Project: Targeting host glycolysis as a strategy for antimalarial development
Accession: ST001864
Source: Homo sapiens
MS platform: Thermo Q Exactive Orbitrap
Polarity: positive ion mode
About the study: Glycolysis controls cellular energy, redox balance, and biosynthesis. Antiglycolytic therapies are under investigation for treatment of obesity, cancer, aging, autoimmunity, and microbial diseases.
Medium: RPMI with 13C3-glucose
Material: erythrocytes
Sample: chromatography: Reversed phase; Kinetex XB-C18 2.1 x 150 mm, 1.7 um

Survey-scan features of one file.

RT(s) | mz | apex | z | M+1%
79 | 721.621 | 1.5e6 | - | -
79 | 757.652 | 1.5e6 | 2 | 139
79 | 689.093 | 1.4e6 | - | -
79 | 720.475 | 1.4e6 | - | -
79 | 796.108 | 1.2e6 | - | -
79 | 631.337 | 1.0e6 | - | -
79 | 167.090 | 1.0e6 | - | -
79 | 794.109 | 9.8e5 | - | -
79 | 756.501 | 8.5e5 | - | -
80 | 81.018 | 1.5e8 | - | -
80 | 721.287 | 7.7e6 | - | -
80 | 757.051 | 3.2e6 | 2 | 101
80 | 722.050 | 2.9e6 | - | -
80 | 658.786 | 2.7e6 | - | -
80 | 758.002 | 2.6e6 | - | -
80 | 797.950 | 2.3e6 | - | -
80 | 890.823 | 2.1e6 | - | -
80 | 722.144 | 1.9e6 | - | -
80 | 798.003 | 1.8e6 | - | -
80 | 688.775 | 1.8e6 | - | -
80 | 757.900 | 1.8e6 | - | -
80 | 796.374 | 1.7e6 | - | -
80 | 842.279 | 1.5e6 | - | -
80 | 754.398 | 1.5e6 | - | -
80 | 377.263 | 1.4e6 | - | -
80 | 659.350 | 1.3e6 | - | -
80 | 793.996 | 1.2e6 | - | -
80 | 145.988 | 1.0e6 | - | -
80 | 689.138 | 9.3e5 | - | -
80 | 719.334 | 6.4e5 | - | -
80 | 890.765 | 3.1e6 | - | -
80 | 393.286 | 2.7e6 | - | -
80 | 841.053 | 2.2e6 | - | -
80 | 890.707 | 2.0e6 | - | -
80 | 756.401 | 1.6e6 | - | -
80 | 890.999 | 1.4e6 | - | -
80 | 157.029 | 1.1e6 | - | -
80 | 796.318 | 9.4e5 | - | -
80 | 755.351 | 6.8e5 | - | -
80 | 658.002 | 6.5e5 | - | -
81 | 79.022 | 3.0e9 | - | -
81 | 246.931 | 2.8e6 | - | -
81 | 631.296 | 1.7e6 | - | -
81 | 755.000 | 9.2e5 | - | -
81 | 720.338 | 7.9e5 | - | -
81 | 213.963 | 6.5e5 | - | -
81 | 102.055 | 5.0e5 | - | -
81 | 148.061 | 7.5e6 | - | -
81 | 247.144 | 2.2e6 | - | -
81 | 146.007 | 1.7e6 | - | -
81 | 287.978 | 1.7e6 | - | -
81 | 160.497 | 8.7e5 | - | -
81 | 796.053 | 7.9e5 | - | -
81 | 157.515 | 7.2e5 | - | -
81 | 293.926 | 6.5e5 | - | -
82 | 82.021 | 4.0e6 | 1 | 13
82 | 421.317 | 1.6e6 | - | -
82 | 689.316 | 1.2e6 | - | -
82 | 157.029 | 1.0e6 | - | -
82 | 277.950 | 7.6e5 | - | -
83 | 81.015 | 1.3e6 | - | -
83 | 83.017 | 8.7e5 | - | -
83 | 79.022 | 3.7e9 | 1 | 2
83 | 687.731 | 6.0e5 | - | -
84 | 157.035 | 1.7e8 | 1 | 5
84 | 80.021 | 3.1e7 | - | -
84 | 158.035 | 3.0e6 | - | -
84 | 230.959 | 1.5e6 | - | -
84 | 308.973 | 1.1e6 | - | -
84 | 176.009 | 1.1e6 | - | -
84 | 65.995 | 1.1e6 | - | -
84 | 473.120 | 8.5e5 | - | -
84 | 841.059 | 6.9e5 | - | -
84 | 232.956 | 6.3e5 | - | -
84 | 90.056 | 5.3e5 | - | -
84 | 310.969 | 4.2e5 | - | -
85 | 79.022 | 3.5e9 | 1 | 2
85 | 137.002 | 5.5e6 | - | -
85 | 209.965 | 1.6e6 | - | -
85 | 138.000 | 9.8e5 | - | -
85 | 136.076 | 4.8e5 | - | -
85 | 88.040 | 1.9e6 | - | -
85 | 796.844 | 1.4e6 | - | -
86 | 76.040 | 6.0e5 | - | -
87 | 79.029 | 2.8e6 | - | -
87 | 757.302 | 1.6e6 | - | -
87 | 240.988 | 1.3e6 | - | -
87 | 74.025 | 7.2e5 | - | -
87 | 427.095 | 6.5e5 | - | -
87 | 87.092 | 6.4e5 | - | -
88 | 144.988 | 6.4e6 | - | -
88 | 256.960 | 4.1e6 | - | -
88 | 246.931 | 3.1e6 | - | -
88 | 150.951 | 3.0e6 | - | -
88 | 153.489 | 2.0e6 | - | -
88 | 178.946 | 1.8e6 | - | -
88 | 116.035 | 1.4e6 | - | -
88 | 144.490 | 9.5e5 | - | -
88 | 265.931 | 8.3e5 | - | -
88 | 721.100 | 5.5e5 | - | -
88 | 78.014 | 4.9e5 | - | -
88 | 168.918 | 4.6e5 | - | -
88 | 172.977 | 4.5e5 | - | -
88 | 185.993 | 4.5e5 | - | -
88 | 228.965 | 4.3e5 | - | -
88 | 145.488 | 3.8e5 | - | -
88 | 252.924 | 3.8e5 | - | -
88 | 134.045 | 1.3e7 | 1 | 5
88 | 273.963 | 6.2e6 | 1 | 3
88 | 195.949 | 4.7e6 | - | -
88 | 145.988 | 3.6e6 | - | -
88 | 245.968 | 2.5e6 | - | -
88 | 167.487 | 2.4e6 | - | -
88 | 281.900 | 2.3e6 | - | -
88 | 263.934 | 2.1e6 | - | -
88 | 146.986 | 2.1e6 | - | -
88 | 283.897 | 1.8e6 | - | -
88 | 258.961 | 1.4e6 | - | -
88 | 248.932 | 1.1e6 | - | -
88 | 250.928 | 1.0e6 | - | -
88 | 184.995 | 1.0e6 | - | -
88 | 167.954 | 9.1e5 | - | -
88 | 213.963 | 7.8e5 | - | -
88 | 145.986 | 7.6e5 | - | -
88 | 154.993 | 7.2e5 | - | -
88 | 259.940 | 6.7e5 | - | -
88 | 152.952 | 6.7e5 | - | -
88 | 237.960 | 5.8e5 | - | -
88 | 168.962 | 5.2e5 | - | -
88 | 196.957 | 5.1e5 | - | -
88 | 154.487 | 5.0e5 | - | -
88 | 90.092 | 4.8e5 | - | -
88 | 269.968 | 4.7e5 | - | -
88 | 271.967 | 4.4e5 | - | -
88 | 344.885 | 4.3e5 | - | -
88 | 155.991 | 3.9e5 | - | -
88 | 143.990 | 3.8e5 | - | -
89 | 260.956 | 6.0e5 | - | -
89 | 116.006 | 4.5e5 | - | -
90 | 79.022 | 3.1e9 | - | -
90 | 80.021 | 2.6e7 | - | -
90 | 159.031 | 1.2e7 | - | -
90 | 291.929 | 1.7e6 | - | -
90 | 186.944 | 1.1e6 | - | -
90 | 185.965 | 5.7e5 | - | -
90 | 225.951 | 5.4e5 | - | -
90 | 297.963 | 4.5e5 | - | -
90 | 247.963 | 4.3e5 | - | -
90 | 285.894 | 4.0e5 | - | -
91 | 301.958 | 3.5e6 | 1 | 5
91 | 757.504 | 3.9e5 | - | -
91 | 124.059 | 8.3e5 | - | -
92 | 162.974 | 6.9e5 | - | -
92 | 123.044 | 5.5e5 | - | -
92 | 165.055 | 5.0e5 | - | -
92 | 340.871 | 4.9e5 | - | -
93 | 132.102 | 1.5e7 | 1 | 8
93 | 86.097 | 5.1e6 | - | -
93 | 223.944 | 2.8e6 | - | -
93 | 182.081 | 2.4e6 | 1 | 5
93 | 136.076 | 8.2e5 | - | -
93 | 213.915 | 3.9e5 | - | -
94 | 79.022 | 2.5e9 | - | -
95 | 100.076 | 7.0e6 | - | -
95 | 271.188 | 9.6e5 | - | -
95 | 107.001 | 6.5e5 | - | -
96 | 79.030 | 1.8e6 | - | -
96 | 113.964 | 1.3e6 | - | -
96 | 79.032 | 9.5e5 | - | -
97 | 93.038 | 4.5e5 | - | -
97 | 135.945 | 4.0e5 | - | -
98 | 338.102 | 3.9e5 | - | -
99 | 79.022 | 2.5e9 | 1 | 0
99 | 320.091 | 2.2e6 | 1 | 11
101 | 81.018 | 9.6e7 | - | -
101 | 346.047 | 4.8e5 | - | -
101 | 79.031 | 1.4e6 | - | -
101 | 91.022 | 5.0e5 | - | -
101 | 188.071 | 4.8e5 | - | -
102 | 308.091 | 3.7e7 | 1 | 10
102 | 330.073 | 1.4e6 | 1 | 13
102 | 233.982 | 1.0e6 | 1 | 14
102 | 290.135 | 8.2e5 | - | -
102 | 179.049 | 6.1e5 | - | -
102 | 88.507 | 4.9e5 | - | -
102 | 236.992 | 3.9e5 | - | -
103 | 241.155 | 4.4e5 | - | -
103 | 114.092 | 2.8e6 | - | -
104 | 79.022 | 1.7e9 | - | -
104 | 81.018 | 8.1e7 | - | -
104 | 113.108 | 2.2e6 | - | -
104 | 267.970 | 7.0e5 | - | -
104 | 109.020 | 4.5e5 | - | -
105 | 81.018 | 9.6e7 | - | -
106 | 113.964 | 1.8e6 | - | -
107 | 100.015 | 3.8e5 | - | -
107 | 90.092 | 7.1e5 | - | -
108 | 79.018 | 2.1e6 | - | -
108 | 235.206 | 1.9e6 | 1 | 20
108 | 139.039 | 1.1e6 | - | -
108 | 227.164 | 9.0e5 | - | -
108 | 348.071 | 4.5e5 | - | -
111 | 79.022 | 1.2e9 | - | -
111 | 81.018 | 5.7e7 | - | -
111 | 80.021 | 9.5e6 | - | -
111 | 257.247 | 3.7e5 | - | -
112 | 178.167 | 6.3e5 | - | -
112 | 229.216 | 4.0e5 | - | -
114 | 113.108 | 2.2e6 | - | -
115 | 81.018 | 4.6e7 | - | -
117 | 79.022 | 9.6e8 | - | -
120 | 97.512 | 5.4e5 | - | -
120 | 79.022 | 7.0e8 | - | -
121 | 274.092 | 4.3e5 | - | -
122 | 79.022 | 5.3e8 | - | -
123 | 81.027 | 1.3e6 | - | -
126 | 130.050 | 2.2e6 | - | -
127 | 81.018 | 3.4e7 | - | -
127 | 79.017 | 3.9e5 | - | -
131 | 79.022 | 5.0e8 | 1 | 0
133 | 257.248 | 5.3e5 | 1 | 18
133 | 79.030 | 4.0e5 | - | -
134 | 141.055 | 3.4e6 | 1 | 7
134 | 157.084 | 2.8e6 | - | -
134 | 227.164 | 1.9e6 | 1 | 14
134 | 209.154 | 1.5e6 | 1 | 13
134 | 236.209 | 6.1e5 | - | -
134 | 152.128 | 5.8e5 | - | -
134 | 153.055 | 4.5e5 | - | -
135 | 81.521 | 3.8e5 | - | -
136 | 81.026 | 1.1e6 | - | -
139 | 79.022 | 3.9e8 | - | -
140 | 79.022 | 3.4e8 | - | -
142 | 307.083 | 2.7e6 | 2 | 24
143 | 79.022 | 3.1e8 | - | -
146 | 81.018 | 1.5e7 | - | -
149 | 102.035 | 4.7e5 | - | -
151 | 141.959 | 1.0e6 | - | -
151 | 159.969 | 5.4e5 | - | -
151 | 125.961 | 5.1e5 | - | -
151 | 163.940 | 4.4e5 | - | -
151 | 161.970 | 4.3e5 | - | -
152 | 171.993 | 6.3e5 | - | -
152 | 139.988 | 6.3e5 | - | -
152 | 154.990 | 5.5e5 | - | -
152 | 131.974 | 5.4e5 | - | -
152 | 111.021 | 5.2e5 | - | -
153 | 81.018 | 1.3e7 | - | -
153 | 186.956 | 1.7e6 | - | -
153 | 90.527 | 1.3e6 | - | -
153 | 184.986 | 9.1e5 | - | -
153 | 70.014 | 7.2e5 | - | -
153 | 116.972 | 6.2e5 | - | -
153 | 199.988 | 5.1e5 | - | -
153 | 100.511 | 5.0e5 | - | -
153 | 182.985 | 4.8e5 | - | -
153 | 113.964 | 2.4e6 | 1 | 3
153 | 130.967 | 1.5e6 | - | -
153 | 169.977 | 5.9e5 | - | -
155 | 238.928 | 3.8e5 | - | -
156 | 210.933 | 4.2e5 | - | -
157 | 79.022 | 2.3e8 | - | -
157 | 74.061 | 9.4e6 | - | -
157 | 166.086 | 4.6e6 | 1 | 10
157 | 120.081 | 4.0e6 | 1 | 13
157 | 135.946 | 8.5e5 | - | -
157 | 107.951 | 5.6e5 | - | -
157 | 143.959 | 4.2e5 | - | -
162 | 141.055 | 1.2e7 | - | -
162 | 219.054 | 3.9e5 | - | -
163 | 152.128 | 2.2e6 | - | -
165 | 79.022 | 1.9e8 | - | -
168 | 79.024 | 1.3e6 | - | -
175 | 100.076 | 1.1e7 | - | -
